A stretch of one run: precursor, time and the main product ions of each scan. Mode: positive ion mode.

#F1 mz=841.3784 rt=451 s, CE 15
strong (>30%): 84.045 84.081 695.724 717.423 766.211 802.904 811.109 814.791 823.445 827.129 829.501 830.207 834.324 836.905 837.516 839.321 839.370 839.598

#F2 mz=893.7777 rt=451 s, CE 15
strong (>30%): 717.930 801.479 824.486 824.999 836.016 882.006 882.630 884.124 886.396 889.325 889.840 890.873 891.071 891.398 891.523 891.710 892.142 893.787

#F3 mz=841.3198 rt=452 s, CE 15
strong (>30%): 84.080 86.096 129.100 717.422 717.924 806.131 813.079 814.221 816.807 824.494 824.987 829.301 830.453 831.204 832.010 834.413 839.133 839.525

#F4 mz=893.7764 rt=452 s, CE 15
strong (>30%): 84.081 129.101 717.428 717.932 818.860 824.491 842.207 857.677 860.805 883.092 883.849 888.403 889.635 889.775 890.284 891.510 891.583 893.775

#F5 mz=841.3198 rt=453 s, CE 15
strong (>30%): 84.080 86.096 129.103 631.411 717.428 717.929 726.893 810.359 814.357 815.699 822.176 824.487 824.999 828.670 830.484 831.606 837.251 839.196

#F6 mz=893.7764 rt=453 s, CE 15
strong (>30%): 84.043 86.096 120.080 129.102 631.403 699.055 717.432 717.928 824.497 860.789 863.793 876.680 882.080 890.706 890.773 891.390 891.795 891.966

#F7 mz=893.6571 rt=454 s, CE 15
strong (>30%): 120.080 717.424 734.437 759.166 799.544 824.501 856.375 865.822 868.119 875.247 875.661 878.010 883.073 889.709 890.508 890.534 891.522 891.660

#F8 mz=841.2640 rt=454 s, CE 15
strong (>30%): 84.081 86.096 120.081 129.103 717.425 717.929 780.714 816.112 824.487 824.990 828.050 829.096 829.370 830.027 835.670 835.990 836.851 839.501

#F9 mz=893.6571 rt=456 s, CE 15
strong (>30%): 84.081 86.097 129.102 699.059 699.391 717.431 805.014 824.490 878.072 889.336 889.729 891.455 891.587 891.988 892.025 892.088 892.099 893.651

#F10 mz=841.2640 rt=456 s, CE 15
strong (>30%): 84.081 86.097 120.081 129.102 665.711 699.389 699.726 717.425 765.715 824.495 824.953 824.991 825.472 830.443 833.184 839.145 839.206 839.324

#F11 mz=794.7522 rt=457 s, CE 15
strong (>30%): 84.080 86.097 120.079 129.101 574.863 593.673 717.430 717.929 774.470 785.610 785.735 786.070 792.412 792.487 792.575 792.741 792.863 792.889

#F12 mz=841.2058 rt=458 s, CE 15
strong (>30%): 84.081 129.103 575.364 717.430 717.924 799.282 809.018 809.829 817.829 817.933 824.490 824.991 828.117 830.493 830.541 838.212 838.319 838.420

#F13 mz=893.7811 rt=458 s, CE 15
strong (>30%): 84.081 86.097 129.103 575.365 631.402 717.425 717.929 718.441 824.494 824.996 842.466 853.355 873.924 883.092 891.339 891.653 891.837 893.783

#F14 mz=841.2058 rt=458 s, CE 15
strong (>30%): 84.080 120.082 129.102 699.381 717.431 717.928 757.494 824.495 824.556 824.986 828.065 829.140 836.826 838.148 838.300 838.317 839.350 839.547

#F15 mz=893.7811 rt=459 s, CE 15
strong (>30%): 86.096 129.102 717.426 717.931 824.489 824.992 825.499 861.794 864.986 869.593 873.631 879.434 880.084 883.093 883.397 891.474 891.779 893.778

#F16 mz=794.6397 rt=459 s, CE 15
strong (>30%): 84.081 86.096 120.081 129.102 136.075 154.130 549.994 574.863 673.002 717.428 717.933 767.874 777.430 786.632 786.688 792.539 792.634 792.984

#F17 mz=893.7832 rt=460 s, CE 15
strong (>30%): 120.081 129.103 717.423 717.926 813.401 818.677 824.486 827.354 834.874 842.145 870.009 872.131 874.760 878.955 882.889 891.220 891.847 893.786

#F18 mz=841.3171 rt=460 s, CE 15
strong (>30%): 86.096 120.081 129.101 717.425 717.931 746.478 765.794 815.441 815.975 818.497 824.496 824.989 829.281 830.787 835.438 837.640 838.442 839.489

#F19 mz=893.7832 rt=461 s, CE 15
strong (>30%): 84.080 120.080 129.103 699.391 717.433 717.926 824.991 846.236 859.159 879.059 881.274 883.839 884.514 891.842 891.973 892.031 892.276 893.777

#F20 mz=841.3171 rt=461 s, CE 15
strong (>30%): 84.081 120.080 129.102 187.143 624.038 717.926 732.437 764.943 792.674 794.342 801.613 815.370 824.493 824.990 830.129 837.134 839.027 839.317

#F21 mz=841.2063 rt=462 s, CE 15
strong (>30%): 84.080 86.096 129.101 704.428 733.227 746.717 798.753 804.016 813.441 817.797 825.497 830.379 830.757 831.915 838.199 838.255 838.702 841.208

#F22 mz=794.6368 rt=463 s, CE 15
strong (>30%): 84.044 84.081 86.096 129.103 375.803 706.369 717.424 717.933 722.499 759.215 763.763 769.615 778.529 781.389 789.842 790.192 792.548 793.029

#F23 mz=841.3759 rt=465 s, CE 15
strong (>30%): 129.103 717.427 717.937 723.815 754.664 771.695 805.736 814.262 822.492 824.994 825.487 828.175 829.198 839.092 839.211 839.254 839.275 839.561

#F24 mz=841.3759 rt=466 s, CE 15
strong (>30%): 86.097 129.103 575.364 717.430 728.949 773.964 809.885 816.504 818.708 824.827 829.202 829.542 830.094 832.496 833.037 839.042 839.376 839.489

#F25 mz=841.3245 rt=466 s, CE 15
strong (>30%): 50.988 69.048 84.081 136.076 716.443 770.235 782.849 786.245 809.693 814.898 821.151 822.605 826.689 829.673 830.081 831.994 839.484 839.598

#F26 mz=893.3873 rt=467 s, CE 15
strong (>30%): 84.081 129.102 136.076 683.386 771.092 808.094 813.596 824.501 835.064 879.451 879.780 880.694 881.643 882.459 883.923 885.259 888.095 889.107

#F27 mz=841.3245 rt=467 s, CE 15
strong (>30%): 84.081 120.081 129.100 136.076 699.056 717.932 720.881 783.544 783.691 809.942 813.492 816.563 818.291 830.199 830.377 831.418 839.379 839.424

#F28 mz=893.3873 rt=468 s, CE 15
strong (>30%): 84.081 129.103 717.429 768.798 770.476 783.703 815.575 819.411 824.488 833.563 853.812 856.071 871.975 879.735 882.864 885.711 886.608 891.217

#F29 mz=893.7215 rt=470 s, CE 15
strong (>30%): 739.162 765.967 768.154 805.494 811.846 827.481 841.346 842.323 864.824 869.175 873.376 876.454 880.118 880.208 880.826 884.610 887.238 890.902

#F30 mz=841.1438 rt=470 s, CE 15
strong (>30%): 84.081 120.081 129.102 683.511 717.427 717.927 739.844 793.527 812.886 815.368 816.695 825.723 830.082 834.156 834.804 836.317 838.611 841.155

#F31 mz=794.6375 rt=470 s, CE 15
strong (>30%): 84.080 86.096 110.071 120.081 129.101 630.591 679.851 717.930 747.894 748.942 764.161 764.845 764.966 769.608 775.904 790.590 792.168 792.981

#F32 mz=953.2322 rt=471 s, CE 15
strong (>30%): 129.102 760.740 799.964 824.494 868.704 874.373 887.337 890.590 896.306 911.560 912.181 912.204 933.070 940.683 942.158 944.012 944.802 948.195

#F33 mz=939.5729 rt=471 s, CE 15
strong (>30%): 800.919 802.566 821.327 850.501 868.795 880.847 904.155 907.280 909.486 909.677 918.307 928.475 931.347 932.195 933.660 936.090 937.288 937.749

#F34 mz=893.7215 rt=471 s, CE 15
strong (>30%): 86.096 129.103 717.926 775.301 799.006 845.160 857.208 863.056 872.435 876.608 879.214 884.955 885.789 887.201 888.177 889.638 891.882 893.718

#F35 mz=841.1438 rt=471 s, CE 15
strong (>30%): 84.081 120.080 129.102 688.766 754.345 760.474 769.858 787.716 790.349 821.198 821.678 822.116 824.493 828.792 837.605 838.737 839.294 839.539

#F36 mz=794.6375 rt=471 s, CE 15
strong (>30%): 70.066 84.081 120.081 129.101 136.075 621.366 702.497 709.792 717.425 736.440 767.803 772.082 778.358 782.101 785.479 790.685 792.077 792.840

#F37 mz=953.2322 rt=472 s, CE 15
strong (>30%): 829.821 851.819 898.745 910.934 924.777 928.961 930.158 932.383 932.921 935.158 942.063 943.568 947.896 947.969 948.434 950.825 951.229 953.224

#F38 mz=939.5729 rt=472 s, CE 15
strong (>30%): 744.491 747.345 787.582 799.991 821.429 827.589 836.586 892.632 904.546 904.745 904.954 908.807 913.977 919.427 921.263 924.962 932.087 934.388

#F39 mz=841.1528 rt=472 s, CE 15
strong (>30%): 57.958 120.080 129.101 564.008 717.399 739.416 756.049 760.873 765.050 770.773 776.128 783.787 790.707 813.759 815.525 820.575 835.111 836.885

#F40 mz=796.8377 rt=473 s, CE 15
strong (>30%): 70.065 84.080 86.096 120.081 129.101 136.076 648.660 759.135 763.817 770.757 772.455 775.218 776.939 777.338 777.542 778.063 790.986 793.894

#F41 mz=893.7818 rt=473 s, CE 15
strong (>30%): 129.102 682.587 766.312 775.812 799.318 824.991 836.928 849.681 855.710 864.051 867.056 869.192 869.588 877.806 878.077 887.370 890.811 891.966

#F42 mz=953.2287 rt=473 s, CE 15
strong (>30%): 739.303 776.298 793.098 819.956 824.494 892.066 911.340 922.555 923.258 924.834 932.981 933.824 941.005 942.082 949.426 950.033 951.681 953.234

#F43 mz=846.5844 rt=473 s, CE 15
strong (>30%): 120.081 129.101 705.361 717.547 747.133 758.468 758.674 759.691 760.137 768.454 786.762 813.831 822.912 827.068 830.331 831.850 834.836 841.439

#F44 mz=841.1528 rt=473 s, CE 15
strong (>30%): 70.065 84.081 129.102 789.049 800.906 805.201 807.320 810.644 811.632 819.640 821.678 823.187 826.760 828.735 829.081 832.571 838.161 838.545

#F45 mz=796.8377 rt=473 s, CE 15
strong (>30%): 84.081 120.080 129.103 641.115 656.034 718.263 721.074 730.005 732.556 755.795 760.852 761.041 773.581 775.032 778.804 779.043 787.475 794.330

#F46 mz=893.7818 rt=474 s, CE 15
strong (>30%): 84.081 129.102 722.367 789.437 817.945 865.457 867.899 870.594 882.278 884.638 886.602 887.201 889.135 890.355 891.607 891.640 891.957 893.779

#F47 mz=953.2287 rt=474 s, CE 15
strong (>30%): 828.955 835.228 877.599 894.130 905.275 910.772 912.097 932.702 940.398 941.077 942.231 944.269 949.152 949.477 950.549 951.169 951.355 953.231

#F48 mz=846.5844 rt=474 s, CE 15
strong (>30%): 84.080 129.102 136.076 699.922 732.162 733.630 767.967 799.597 800.193 810.723 819.136 822.241 830.428 832.624 838.684 842.362 843.656 843.827

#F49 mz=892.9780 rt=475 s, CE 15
strong (>30%): 84.081 788.587 789.976 805.004 808.635 815.187 851.107 851.642 852.077 860.121 860.195 864.010 866.607 870.380 870.555 884.316 885.547 889.064

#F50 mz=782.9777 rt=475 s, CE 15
strong (>30%): 84.045 120.081 129.103 136.075 610.830 614.362 658.634 684.593 714.125 723.724 728.492 731.781 748.156 753.828 769.882 776.549 779.235 780.379

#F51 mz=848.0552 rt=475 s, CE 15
strong (>30%): 56.960 86.097 120.081 129.103 715.200 732.660 759.644 793.022 794.638 810.023 815.338 820.090 828.714 838.524 838.763 839.716 844.309 845.552

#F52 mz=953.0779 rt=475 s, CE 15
strong (>30%): 247.739 744.801 752.820 824.491 866.898 898.833 905.444 906.236 908.841 916.357 917.655 933.033 942.057 943.872 947.402 948.891 950.368 951.412

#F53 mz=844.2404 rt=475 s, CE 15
strong (>30%): 110.071 129.102 136.075 710.306 753.013 763.238 763.340 784.860 785.717 808.522 816.360 819.842 822.694 830.446 833.448 836.597 842.005 842.153

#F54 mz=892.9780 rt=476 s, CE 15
strong (>30%): 86.096 120.081 129.102 714.646 717.431 776.335 795.797 831.371 838.750 870.362 871.866 874.256 874.297 885.277 887.507 888.543 890.682 890.984

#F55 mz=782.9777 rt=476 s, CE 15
strong (>30%): 110.072 110.893 120.081 129.102 136.076 650.141 650.699 684.699 702.011 723.805 731.642 737.934 742.393 767.749 768.591 776.973 779.489 780.128

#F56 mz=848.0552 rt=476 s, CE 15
strong (>30%): 86.096 120.081 129.103 136.076 684.487 706.189 738.651 760.276 791.895 803.882 818.705 833.339 836.974 838.687 840.525 842.438 844.850 846.376

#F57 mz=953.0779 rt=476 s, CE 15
strong (>30%): 726.749 790.958 861.474 910.393 914.841 925.783 931.110 938.924 943.527 944.069 946.095 946.154 949.146 949.392 949.545 950.252 951.061 951.209

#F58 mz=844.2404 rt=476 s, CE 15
strong (>30%): 113.054 129.102 722.052 789.375 791.705 803.114 810.404 823.112 827.297 837.320 837.630 838.136 839.858 841.905
medium (5-30%): 110.071 120.080 841.280 842.304

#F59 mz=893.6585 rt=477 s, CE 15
strong (>30%): 59.950 748.333 762.970 773.579 783.570 803.772 810.050 826.385 834.540 836.189 842.613 843.115 849.471 856.535 866.972 874.354 875.954 893.664

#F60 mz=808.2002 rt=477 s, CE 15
strong (>30%): 84.080 86.097 120.082 129.102 163.107 588.802 720.945 767.738 771.988 789.109 790.681 794.737 796.308 796.488 796.710 802.663 805.207 806.543

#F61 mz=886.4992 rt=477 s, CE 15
strong (>30%): 84.080 136.075 759.289 799.266 809.680 812.533 843.834 847.943 851.387 863.240 867.727 874.242 876.446 879.427 882.294 882.369 883.676 883.929

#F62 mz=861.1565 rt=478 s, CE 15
strong (>30%): 86.097 129.101 730.478 747.279 770.605 796.124 810.632 821.666 825.457 836.157 837.301 842.353 849.348 855.010 855.135 857.678 858.361 859.292

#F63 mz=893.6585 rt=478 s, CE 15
strong (>30%): 84.081 120.082 129.102 136.075 717.930 773.239 782.217 793.080 804.579 829.706 856.934 864.656 864.766 869.113 872.461 873.395 889.735 890.896

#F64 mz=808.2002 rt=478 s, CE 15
strong (>30%): 70.065 86.097 120.080 129.102 136.075 635.981 685.003 714.997 740.400 756.913 757.287 759.125 777.908 778.009 792.963 793.715 797.953 798.413

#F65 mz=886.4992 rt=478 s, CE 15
strong (>30%): 120.080 129.105 729.509 759.851 814.076 816.773 822.699 823.812 824.041 840.122 856.909 864.438 865.850 868.505 871.521 873.899 877.070 882.308

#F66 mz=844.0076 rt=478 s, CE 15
strong (>30%): 120.080 129.102 136.076 721.524 763.788 771.397 788.729 798.851 813.983 817.475 821.205 823.370 823.426 830.593 834.769 834.913 836.560 842.169

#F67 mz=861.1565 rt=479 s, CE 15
strong (>30%): 120.080 129.101 136.075 159.091 721.340 764.876 766.370 818.023 819.392 819.518 821.747 824.054 836.038 849.091 850.488 851.209 853.135 854.717

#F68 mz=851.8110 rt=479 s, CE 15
strong (>30%): 86.096 99.871 100.073 110.872 175.842 686.932 726.136 750.945 755.685 770.620 801.581 803.083 806.754 810.094 814.826 830.457 832.899 841.263

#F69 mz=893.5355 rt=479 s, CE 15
strong (>30%): 84.080 129.102 774.467 790.420 804.122 821.758 862.427 862.984 864.929 869.009 869.575 874.321 876.104 879.591 880.550 882.647 883.018 887.139

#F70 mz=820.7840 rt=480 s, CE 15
strong (>30%): 86.097 129.102 136.076 636.074 674.893 721.001 741.298 747.655 761.451 767.264 768.985 782.995 784.240 790.255 805.712 807.753 813.036 816.560

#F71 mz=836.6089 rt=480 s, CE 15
strong (>30%): 86.096 120.081 129.101 136.075 659.066 681.854 712.537 732.813 745.822 766.452 774.035 789.563 794.592 799.473 822.084 822.617 828.232 834.382

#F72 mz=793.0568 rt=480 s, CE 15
strong (>30%): 70.065 84.081 86.096 110.070 120.081 129.102 136.074 717.435 721.813 742.061 742.476 746.663 762.527 779.280 782.358 783.979 788.243 790.253

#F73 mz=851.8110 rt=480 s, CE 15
strong (>30%): 120.080 129.103 136.075 735.241 751.852 774.473 777.339 782.839 785.171 800.314 800.623 810.857 828.960 832.570 844.016 844.533 845.581 850.109

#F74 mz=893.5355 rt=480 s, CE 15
strong (>30%): 82.018 120.080 129.101 717.427 823.545 827.347 842.594 848.784 866.549 870.045 883.384 884.274 888.223 890.266 890.458 891.353 891.718 893.530

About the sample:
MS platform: Waters SYNAPT G2-S
